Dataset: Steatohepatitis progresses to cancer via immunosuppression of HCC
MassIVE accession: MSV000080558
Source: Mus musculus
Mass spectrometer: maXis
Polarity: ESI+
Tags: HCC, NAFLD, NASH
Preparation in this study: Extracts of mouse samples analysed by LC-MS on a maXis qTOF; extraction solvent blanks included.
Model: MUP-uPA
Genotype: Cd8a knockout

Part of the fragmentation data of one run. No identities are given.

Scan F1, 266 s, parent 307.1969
290.2134 1000,
122.0969 906,
274.1610 838,
110.0717 703,
263.2375 703,
95.0881 690,
269.1632 622,
137.0599 595,
291.2078 595,
269.2148 581,
187.1176 568,
82.0623 473,
183.1244 473,
263.2019 473,
289.1814 460,
273.1904 446,
211.1281 433,
262.1661 419,
275.2023 419,
300.2530 419,
107.0838 406,
125.1330 406,
261.1044 406,
289.2128 406,
234.0810 392,
265.1869 392,
307.1996 392,
167.0842 379,
248.0253 379,
251.1020 379,
272.1058 379,
137.0754 365,
198.0786 365,
221.1647 365,
167.0999 351,
201.0037 351

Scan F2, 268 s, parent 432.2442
432.2455 1000,
430.2292 175,
146.0275 121,
414.2431 113,
314.1443 106,
109.1007 94,
353.2322 90,
195.1517 72,
228.1036 66,
121.1034 59,
165.0932 59,
211.1448 57,
415.2411 57,
430.3109 57,
379.2111 55,
81.0680 54,
99.0788 54,
304.1290 53,
149.1346 50,
277.2167 50,
181.1207 47,
237.1576 46,
120.0645 45,
314.1942 45,
240.1066 45,
291.1926 45,
295.1504 45,
261.1288 43,
417.3302 43,
126.1300 42,
171.0989 42,
333.2059 41,
382.2188 41,
141.1001 40,
293.2184 40,
106.0669 40

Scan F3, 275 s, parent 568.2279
545.2090 1000,
527.2039 646,
411.2207 445,
546.2138 278,
393.2122 268,
429.2337 267,
447.2438 171,
528.2031 144,
543.1902 133,
394.2153 117,
509.1901 113,
373.2775 103,
448.2435 101,
171.1212 90,
465.2505 75,
446.2350 68,
412.2242 68,
355.2708 65,
445.2252 64,
466.2555 53,
430.2374 52,
133.1012 48,
529.2086 47,
451.2451 46,
544.2014 46,
409.1984 43,
565.2795 43,
341.2496 42,
120.0793 41,
427.2137 40,
453.2693 38,
173.1353 37,
524.3492 37,
158.1170 36,
547.2059 36,
550.2948 36

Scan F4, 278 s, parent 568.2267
545.2097 1000,
527.2018 592,
411.2224 424,
429.2349 348,
447.2444 271,
393.2114 204,
528.2011 195,
546.2138 173,
509.1877 147,
465.2544 90,
355.2612 80,
394.2149 78,
547.2068 77,
412.2328 68,
430.2390 66,
448.2445 58,
145.1016 47,
491.1799 47,
391.2856 38,
411.1744 38,
431.2254 35,
566.3369 35,
317.1451 33,
529.1983 32,
367.2243 31,
565.4058 31,
531.1959 31,
373.2636 30,
215.1203 30,
303.1250 30,
521.3459 28,
375.2040 27,
565.3501 27,
163.1097 26,
305.1921 26,
391.2555 26

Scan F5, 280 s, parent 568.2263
545.2090 1000,
527.2006 616,
411.2223 475,
429.2362 253,
447.2417 211,
528.2022 194,
546.2122 192,
393.2117 132,
509.1871 116,
465.2511 92,
412.2252 69,
547.2112 60,
394.2174 59,
355.2604 50,
373.2723 48,
529.2032 47,
430.2336 43,
566.3354 34,
448.2402 33,
491.1792 33,
566.3715 29,
510.1818 28,
321.1739 25,
548.2170 25,
227.1077 24,
549.2042 24,
131.0817 23,
397.2499 23,
374.2720 22,
323.1323 21,
530.2065 21,
549.2982 21,
150.0419 21,
215.1421 21,
545.1182 21,
393.1780 20

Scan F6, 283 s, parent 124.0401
124.0401 1000,
113.9641 60

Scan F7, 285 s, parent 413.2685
413.2653 1000,
411.2376 151,
175.0761 98,
243.1536 75,
394.2721 75,
249.1915 72,
393.2057 71,
208.1380 70,
86.0959 68,
155.0945 68,
209.1241 68,
341.2085 67,
187.1464 64,
213.0578 62,
297.1885 62,
195.1180 61,
379.2427 61,
152.0707 60,
173.1352 60,
145.1004 58,
225.1680 58,
315.1682 58,
379.3049 58,
133.0351 55,
206.1559 55,
295.2529 55,
359.2137 55,
342.1743 54,
411.1573 54,
260.1750 53,
396.2460 53,
221.1641 51,
261.2050 51,
124.0498 48,
197.1090 48,
223.1466 48

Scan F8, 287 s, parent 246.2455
246.2471 1000,
203.1364 109,
187.0796 104,
142.1627 79,
226.1677 74,
105.0653 69,
244.1012 69,
231.1253 66,
77.0240 61,
172.1626 61,
106.0713 59,
120.0846 56,
146.1096 56,
168.0650 53,
191.1824 48,
229.1291 46,
243.0993 46

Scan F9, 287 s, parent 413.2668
413.2667 1000,
411.2857 515,
411.2141 396,
397.3101 234,
133.1001 207,
393.2701 178,
313.2085 173,
361.2317 168,
395.2991 157,
393.2003 155,
395.2055 152,
86.0981 150,
144.0850 150,
135.1102 147,
331.2276 147,
275.2015 129,
219.1422 126,
279.1977 121,
147.1201 115,
305.1971 113,
374.2809 113,
227.1724 110,
323.1503 110,
339.1903 110,
411.3296 102,
238.2054 100,
313.2332 100,
239.1379 97,
294.1218 97,
297.2446 97,
320.2057 97,
355.2699 97,
375.1888 94,
123.0807 92,
239.1748 92,
394.2363 92

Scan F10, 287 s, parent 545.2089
429.3031 1000,
355.2679 446,
545.2095 365,
527.2015 351,
393.2095 294,
542.3185 260,
543.2504 253,
543.2929 253,
373.2731 236,
180.1091 233,
411.2215 230,
489.3377 230,
430.3040 220,
429.2526 203,
507.4955 203,
491.3148 189,
229.1564 186,
129.1077 179,
525.1588 169,
356.2693 166,
472.2818 166,
257.1895 162,
543.3492 159,
159.1152 155,
145.1037 152,
509.9991 152,
526.3915 152,
469.3759 145,
301.1791 142,
165.0931 139,
397.3240 139,
157.1378 135,
199.1481 135,
468.3466 135,
542.2461 135,
447.2155 132

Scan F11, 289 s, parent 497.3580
497.3598 1000,
495.3421 182,
479.3510 167,
461.3337 157,
462.3409 116,
495.2697 94,
307.2408 93,
495.2956 87,
191.1563 80,
480.3474 65,
477.3329 61,
494.3138 58,
261.1855 50,
379.2607 50,
477.2907 48,
382.1772 47,
127.1150 45,
237.1585 45,
478.3204 44,
363.2307 43,
473.1748 43,
337.2525 41,
251.1739 39,
277.2261 39,
336.1979 39,
377.2444 39,
452.3102 39,
203.1805 38,
309.1513 38,
123.1145 37,
195.1044 37,
273.1904 36,
281.1907 36,
481.3208 36,
482.3558 36,
169.1050 35

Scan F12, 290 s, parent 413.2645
413.2668 1000,
411.2054 443,
375.2627 374,
411.2422 325,
411.2876 276,
333.2030 272,
161.0930 232,
293.2138 232,
165.0248 219,
377.2362 219,
119.0889 215,
95.0869 211,
355.2643 203,
99.0801 199,
313.2315 199,
173.1005 187,
175.1494 183,
259.1614 179,
237.1746 171,
178.1313 167,
380.2222 167,
406.1850 167,
237.1489 154,
359.2333 150,
377.2635 150,
150.9686 142,
203.0706 142,
306.8885 142,
398.2319 142,
86.0974 138,
134.0421 138,
320.2367 138,
352.2306 138,
217.1648 134,
219.1341 134,
229.0965 134

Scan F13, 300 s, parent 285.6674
242.1378 1000,
224.1278 789,
260.1478 784,
233.1324 720,
251.1460 549,
272.1570 525,
215.1214 359,
274.1570 264,
263.1488 229,
206.1148 208,
272.1320 198,
197.1071 190,
185.0869 185,
234.1354 164,
257.2487 148,
187.1079 142,
191.1048 140,
200.1195 140,
203.1101 140,
263.0976 135,
191.1455 132,
254.1475 129,
279.1294 129,
210.1137 124,
177.0598 121,
271.1269 119,
144.0651 116,
95.0878 113,
135.1148 113,
113.0667 100,
207.1122 100,
169.1065 98,
196.1104 98,
105.0579 95,
121.1041 95,
176.0799 92

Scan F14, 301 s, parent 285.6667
224.1278 1000,
242.1367 952,
206.1171 676,
233.1366 579,
215.1218 483,
272.1594 445,
260.1490 391,
251.1418 284,
263.1523 252,
157.1043 231,
185.0873 180,
262.8669 177,
133.1008 164,
142.8968 156,
252.1416 153,
135.1196 150,
155.0847 145,
254.1429 142,
262.2411 142,
178.1043 129,
123.1204 126,
143.0904 123,
263.0927 123,
241.1559 121,
197.0495 110,
81.0679 107,
119.0867 107,
196.0950 107,
274.1606 107,
151.1202 105,
178.0797 102,
203.1060 102,
226.1214 102,
142.0475 96,
168.0959 96,
190.0943 96

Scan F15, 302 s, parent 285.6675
260.1480 1000,
251.1440 695,
272.1565 689,
224.1268 417,
233.1328 406,
242.1357 376,
274.1573 256,
215.1264 228,
206.1117 167,
263.1527 142,
283.1610 104,
197.1141 94,
271.1240 91,
275.2572 91,
154.9553 87,
243.2212 85,
262.1426 83,
266.9317 73,
161.1346 69,
227.1766 69,
138.0580 65,
173.0336 63,
187.1080 61,
200.0883 59,
247.1415 59,
269.1987 59,
281.1905 59,
149.1388 57,
200.1090 57,
200.1337 57,
87.0771 55,
254.1454 55,
196.1202 53

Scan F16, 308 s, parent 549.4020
549.4028 1000,
547.3646 57,
527.2361 42,
547.2924 40,
356.2690 37,
427.2015 36,
547.2451 34,
213.1651 33,
158.0965 31,
313.7191 31,
322.1753 30,
460.2504 30,
531.3901 29,
147.0876 28,
431.3226 28,
339.2719 27,
445.1977 27,
175.1227 26,
250.1261 26,
182.0994 25,
528.3035 25,
466.2368 25,
360.6697 24,
447.2429 24,
463.2133 24,
86.0980 24,
230.1182 24,
157.1015 23,
439.1377 23,
535.2756 23,
211.1457 22,
546.3613 21,
426.2662 21,
100.8776 20,
287.2082 20,
342.6835 20

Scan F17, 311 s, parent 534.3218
534.3223 1000,
143.0355 186,
460.3020 106,
465.2613 104,
447.2393 103,
531.2960 95,
429.2367 94,
532.3179 84,
496.3196 81,
466.2526 79,
124.0382 76,
125.0205 76,
493.2648 74,
132.1013 61,
158.0327 61,
161.0958 60,
373.2751 60,
483.2656 58,
515.3173 56,
198.1336 55,
511.2574 52,
299.1749 49,
388.2447 49,
337.2744 47,
499.3096 47,
517.3052 47,
231.1379 46,
463.2467 46,
461.3371 44,
509.2484 44,
266.1946 43,
453.2806 43,
458.3403 42,
481.2540 42,
227.1738 41,
263.1987 41

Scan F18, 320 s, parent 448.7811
447.2434 1000,
446.2846 890,
437.2756 691,
355.2639 571,
419.2637 554,
429.2413 403,
410.2607 390,
133.1000 344,
428.2711 344,
437.7826 316,
210.1512 217,
135.1187 214,
145.1038 214,
401.2540 202,
428.7668 199,
430.2232 199,
389.2716 186,
373.2751 179,
353.2441 173,
317.1447 163,
391.2864 158,
433.2207 156,
159.1194 153,
290.2146 153,
446.7852 153,
429.3003 151,
411.2949 138,
374.2848 133,
427.2577 128,
435.2758 125,
277.1950 120,
411.2136 120,
419.7636 120,
215.1835 117,
438.2875 115,
410.7516 112

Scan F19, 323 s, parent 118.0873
118.0874 1000,
118.1176 133,
117.0671 81

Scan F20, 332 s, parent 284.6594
232.1234 1000,
223.1209 633,
241.1323 481,
224.1263 439,
262.1451 258,
214.1134 226,
250.1365 168,
267.0970 162,
269.0823 133,
109.1007 128,
247.1774 125,
272.1573 120,
257.2498 109,
268.1212 109,
204.1120 104,
252.7856 104,
165.0769 101,
180.0876 98,
268.2159 98,
157.1269 93,
271.1508 93,
184.0841 90,
231.0678 90,
268.0641 90,
199.1020 85,
200.0049 85,
253.1498 85,
79.0543 82,
234.1141 82,
227.0944 80

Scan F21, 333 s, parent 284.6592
223.1206 1000,
262.1425 471,
232.1220 459,
253.1346 307,
241.1348 277,
204.1103 237,
83.0845 228,
224.1277 188,
85.0655 173,
259.1371 149,
257.1922 146,
243.1329 140,
271.1606 137,
214.1068 131,
257.2505 131,
167.0387 128,
230.1648 128,
264.1198 115,
167.0770 112,
233.1373 103,
273.1532 103,
274.1585 103,
97.0616 100,
123.9836 100,
169.0878 100,
244.2538 91,
269.2276 91,
190.0953 88,
221.9859 85,
143.0843 82,
281.9145 82,
115.9995 79,
250.1395 79

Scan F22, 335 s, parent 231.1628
231.1620 1000,
121.0998 177,
109.1029 140,
93.0737 132,
130.0883 132,
122.1037 128,
139.1080 128,
213.1530 123,
203.1313 103,
149.0940 95,
157.0933 91,
176.1150 82,
185.1229 82,
149.1357 53,
204.1174 45

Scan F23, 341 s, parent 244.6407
233.1320 1000,
242.1388 990,
224.1299 605,
233.1092 340,
190.0909 247,
196.1008 223,
183.1193 186,
189.0883 158,
159.1183 131,
233.0796 131,
198.0703 127,
121.1048 117,
217.1200 110,
179.0549 107,
143.0531 103,
206.1131 103,
203.1053 100,
144.0961 96,
185.0937 96,
186.0916 96,
219.0353 96,
115.9738 93,
200.0677 93,
243.1281 93,
102.0630 89,
131.0847 89,
169.0694 89,
177.0864 89,
191.0624 89,
123.0780 86,
155.0751 86,
163.1205 86,
197.1119 86,
235.0834 86,
156.0901 79,
227.1732 79

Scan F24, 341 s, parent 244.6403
242.1368 1000,
233.1322 573,
224.1269 329,
197.0990 91,
241.1427 58,
242.1064 55,
170.0811 48,
109.1016 42,
194.0836 41,
225.1256 41,
227.1592 39,
242.1877 37,
95.0881 35,
199.1595 35,
201.1005 35,
203.1040 35,
146.1112 32,
158.1112 32,
215.1228 32,
189.1071 31,
200.1068 31,
144.0966 30,
173.0827 30,
115.0563 29,
173.0612 26,
206.1128 26

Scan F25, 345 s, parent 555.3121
555.3106 1000,
455.3177 240,
456.3176 96,
553.3245 88,
333.2073 80,
538.3610 77,
274.1122 74,
357.2802 70,
552.3260 68,
521.3494 67,
553.4085 66,
355.2655 60,
166.0899 54,
159.1209 53,
535.3334 53,
85.0266 50,
553.3710 48,
520.3524 47,
133.1012 47,
535.3906 41,
120.0780 38,
277.2161 37,
405.2270 35,
175.0951 34,
133.0695 34,
537.2205 33,
161.0906 32,
163.1146 31,
131.0678 30,
165.1253 29,
119.0843 28,
223.1288 28,
267.2062 28,
337.1657 28,
285.0731 26,
378.2679 26

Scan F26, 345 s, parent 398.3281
398.3279 1000,
257.2110 76,
379.2655 73,
159.1172 63,
361.2765 57,
396.2847 51,
241.1091 50,
383.3319 47,
137.1340 46,
175.1537 45,
365.2346 45,
147.1212 43,
281.2483 40,
360.2327 40,
99.0797 39,
381.2859 39,
103.0597 38,
299.2054 37,
98.1060 36,
396.2501 36,
258.2264 35,
295.1462 35,
304.2496 35,
343.2766 34,
395.8982 34,
171.1204 33,
213.1693 32,
250.1401 32,
364.2547 32,
396.3124 32,
177.1264 31,
197.1742 31,
237.1595 31,
345.2485 31,
110.1065 30,
130.0887 30

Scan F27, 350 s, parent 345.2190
345.2176 1000,
285.1974 232,
185.0789 187,
184.0772 182,
286.1979 148,
301.2097 145,
343.2076 123,
263.2036 109,
199.1576 106,
147.1255 101,
219.2142 101,
147.0547 95,
296.1109 95,
259.0897 92,
249.0953 89,
299.1913 89,
343.3080 89,
309.2678 87,
341.3390 84,
177.0982 81,
303.0990 81,
192.0909 78,
221.1895 78,
229.0694 78,
254.2013 78,
163.0781 75,
202.0755 75,
123.0848 73,
144.0452 73,
190.1666 73,
310.2332 73,
141.0775 70,
189.0447 70,
194.1908 70,
85.0260 67,
247.0878 67

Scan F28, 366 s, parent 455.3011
455.3014 1000,
453.3304 169,
453.2371 165,
421.2578 145,
453.2868 111,
437.3018 95,
119.0922 80,
149.0981 80,
406.2634 78,
145.1024 77,
123.0826 72,
277.2207 72,
353.8337 72,
439.2719 71,
291.2070 70,
401.2550 69,
195.1468 67,
323.2622 67,
335.2563 67,
173.1181 66,
337.2410 66,
247.2048 65,
295.2212 63,
319.1983 63,
179.1037 61,
251.1973 61,
159.1119 60,
275.2036 60,
358.2638 60,
135.1146 59,
377.2645 58,
453.1930 58,
144.0916 57,
189.1645 57,
339.2351 57,
452.3067 57

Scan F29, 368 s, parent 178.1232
178.1264 1000,
119.0505 642,
104.0515 125,
162.0669 99,
104.0013 86

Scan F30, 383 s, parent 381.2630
381.2607 1000,
379.2468 161,
189.1277 153,
363.2600 153,
343.2521 143,
217.1973 130,
303.2431 130,
367.3111 114,
129.0728 111,
336.6729 103,
182.1347 101,
373.2110 98,
109.1060 95,
328.2543 95,
255.2127 93,
365.3203 93,
200.1574 90,
249.1829 90,
294.1461 90,
311.1837 90,
93.0686 87,
245.1486 87,
299.2817 87,
95.0861 85,
111.0935 85,
347.2132 85,
251.2133 79,
359.2043 79,
365.2028 79,
154.0298 77,
172.0744 77,
255.0363 77,
107.0863 74,
163.0764 74,
218.1005 74,
281.2265 74

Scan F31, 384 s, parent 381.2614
381.2597 1000,
109.1012 217,
379.6678 206,
361.2286 171,
379.2492 154,
342.2564 147,
205.0961 143,
150.0584 136,
350.2401 136,
367.3132 133,
230.0640 129,
235.1292 129,
133.0714 126,
271.1258 126,
280.2200 126,
319.2366 126,
245.0148 122,
362.2249 122,
307.7104 119,
161.0907 115,
221.1208 115,
311.8623 108,
86.0945 105,
116.0758 105,
345.2542 101,
157.1184 98,
257.2330 98,
268.1035 98,
311.1711 98,
87.0419 94,
176.0480 94,
123.0427 91,
327.2455 91,
99.0785 87,
127.1135 87,
153.1213 87

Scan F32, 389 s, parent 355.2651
355.2673 1000,
135.1175 162,
189.1642 146,
121.1012 127,
335.2448 118,
289.2254 116,
159.1201 103,
93.0696 101,
353.2012 101,
337.2502 99,
261.1905 96,
313.2185 94,
319.2423 87,
133.1015 81,
173.1333 76,
213.1555 72,
199.1187 70,
202.1661 70,
254.2018 68,
339.2498 68,
199.1484 64,
289.1841 64,
97.0101 63,
152.0419 63,
247.1707 63,
139.0720 59,
245.1519 59,
273.1912 59,
126.0524 57,
150.1052 57,
169.1314 57,
95.0848 55,
150.9773 55,
228.1839 55,
339.3014 55,
84.0804 52

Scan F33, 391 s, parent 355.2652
355.2701 1000,
145.0962 277,
294.2254 223,
159.1168 219,
81.0707 215,
119.0872 207,
99.0822 199,
133.1031 199,
131.0845 191,
337.2502 180,
123.0811 176,
135.1210 172,
270.1625 172,
150.0897 164,
320.2709 160,
227.1802 156,
107.0825 145,
307.1889 145,
340.2322 133,
150.1323 129,
208.1121 129,
269.0958 129,
161.1444 125,
171.1132 125,
223.0967 125,
119.0508 121,
246.1971 121,
109.0979 117,
121.0606 117,
189.1176 117,
182.2291 113,
234.1595 113,
265.2579 113,
308.0473 109,
317.2451 109,
199.1417 105

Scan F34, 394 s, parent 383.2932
383.2900 1000,
337.2488 215,
345.2418 171,
187.1445 169,
137.0978 166,
133.0993 146,
329.2524 143,
159.1176 136,
381.2584 115,
161.1365 113,
363.2570 109,
331.2106 106,
145.1037 95,
185.1316 95,
179.0733 90,
347.2785 90,
175.1203 88,
319.2532 88,
223.1722 85,
162.1350 83,
81.0314 81,
86.0974 79,
209.1587 79,
213.1670 79,
130.0903 76,
209.0815 76,
296.2997 76,
338.1668 76,
365.2119 74,
365.2376 74,
137.0434 69,
219.1805 69,
254.1968 67,
319.2063 67,
322.3225 67,
120.0611 65

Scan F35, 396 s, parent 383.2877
383.2863 1000,
265.2699 213,
221.1565 210,
137.0956 178,
130.0853 168,
381.2599 168,
269.2010 161,
213.1605 147,
365.2721 147,
159.1108 133,
347.2605 133,
185.1341 129,
173.1000 126,
178.1772 126,
356.2888 126,
363.2609 126,
129.1015 122,
107.0874 119,
192.9608 115,
177.1264 112,
320.2424 112,
115.0409 108,
131.0882 108,
286.1459 105,
327.2517 105,
343.1395 105,
119.0562 101,
199.0862 101,
209.1440 101,
262.1530 101,
300.1437 98,
367.8453 98,
199.1175 94,
292.2981 94,
308.2631 94,
346.7217 94

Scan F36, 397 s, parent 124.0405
124.0400 1000,
124.0859 139,
123.0553 124

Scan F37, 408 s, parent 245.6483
234.1381 1000,
225.1389 833,
137.0588 526,
79.0548 475,
243.1554 449,
130.0509 436,
170.0272 359,
223.1143 333,
228.1323 333,
244.1238 333,
189.0950 321,
227.1297 321,
81.0685 308,
169.0363 308,
188.1489 295,
243.2136 295,
150.1332 256,
185.1356 244,
184.1232 231,
191.0435 231,
215.0578 231

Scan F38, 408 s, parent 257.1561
234.1411 1000,
225.1343 978,
246.1508 804,
178.0946 424,
198.1136 364,
93.0686 348,
184.1014 320,
233.1311 291,
235.1431 288,
237.1412 250,
255.1537 212,
95.0877 196,
175.1101 196,
243.1443 190,
191.1032 171,
239.1584 161,
236.8138 139,
107.0854 133,
153.0641 130,
170.0727 130,
204.1137 127,
244.1498 127,
185.0578 120,
187.1546 120,
231.0909 117,
248.1029 117,
213.1137 114,
216.1339 114,
119.0921 111,
147.0542 108,
147.0666 108

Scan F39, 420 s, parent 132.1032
132.1040 1000,
86.0970 646,
87.0975 108

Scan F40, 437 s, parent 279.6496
184.0743 1000,
136.9327 619,
125.0007 506,
210.9710 369,
199.9004 306,
240.1020 306,
167.0461 250,
166.9377 225,
217.9883 206,
104.1110 200,
143.0927 188,
176.9649 181,
207.0880 181,
271.1479 181,
86.0940 175,
172.9498 175,
121.0963 169,
229.0484 169,
276.0576 169,
208.9769 162,
105.0618 156,
162.9472 156,
163.9601 156,
245.1565 156,
269.1637 156,
264.2383 150,
278.1326 150,
185.0765 144
